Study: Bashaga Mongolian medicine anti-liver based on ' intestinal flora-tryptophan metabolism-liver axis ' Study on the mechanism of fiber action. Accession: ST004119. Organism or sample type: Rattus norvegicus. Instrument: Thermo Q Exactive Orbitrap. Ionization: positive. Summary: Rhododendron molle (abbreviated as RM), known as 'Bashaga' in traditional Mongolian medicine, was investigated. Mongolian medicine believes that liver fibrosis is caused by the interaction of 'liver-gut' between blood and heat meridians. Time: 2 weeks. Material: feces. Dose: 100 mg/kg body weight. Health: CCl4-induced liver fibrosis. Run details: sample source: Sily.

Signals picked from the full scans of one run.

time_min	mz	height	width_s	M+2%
12.46	488.4464	3.2e5	9	-
12.46	283.2417	2.3e5	6	-
12.46	826.3491	2.0e5	22	-
12.49	425.3412	1.2e6	6	-
12.49	130.1540	9.0e5	30	-
12.49	383.3668	5.1e5	17	-
12.49	319.2629	3.4e5	15	-
12.49	379.2993	2.7e5	9	-
12.49	856.1067	2.0e5	17	-
12.49	103.9557	1.8e5	13	-
12.53	312.3256	2.1e6	9	-
12.53	401.3413	2.0e6	17	-
12.53	200.2280	1.7e6	52	-
12.53	423.3230	1.7e6	9	-
12.53	411.3254	1.3e6	9	-
12.53	393.3511	1.2e6	9	-
12.53	201.2353	1.0e6	103	-
12.53	555.4035	9.6e5	6	-
12.53	383.3305	8.0e5	47	-
12.53	112.5199	6.5e5	26	-
12.53	538.3883	5.0e5	15	-
12.53	603.3651	3.7e5	22	-
12.53	142.9836	3.6e5	30	-
12.53	165.9909	2.8e5	43	-
12.53	108.5178	2.1e5	9	-
12.56	182.0221	2.7e5	15	-
12.56	399.3621	2.1e5	13	-
12.56	856.3594	2.0e5	32	-
12.56	208.0206	2.0e5	32	-
12.60	113.9639	3.1e5	34	-
12.60	869.8801	2.2e5	17	-
12.63	645.4112	1.5e6	17	-
12.63	640.4562	4.8e5	15	-
12.63	856.8599	3.5e5	11	-
12.63	606.4229	3.0e5	13	-
12.63	679.5024	3.0e5	11	-
12.63	213.1096	2.2e5	41	-
12.63	445.2401	2.0e5	17	-
12.63	812.0890	2.0e5	11	-
12.63	187.1265	2.0e5	43	-
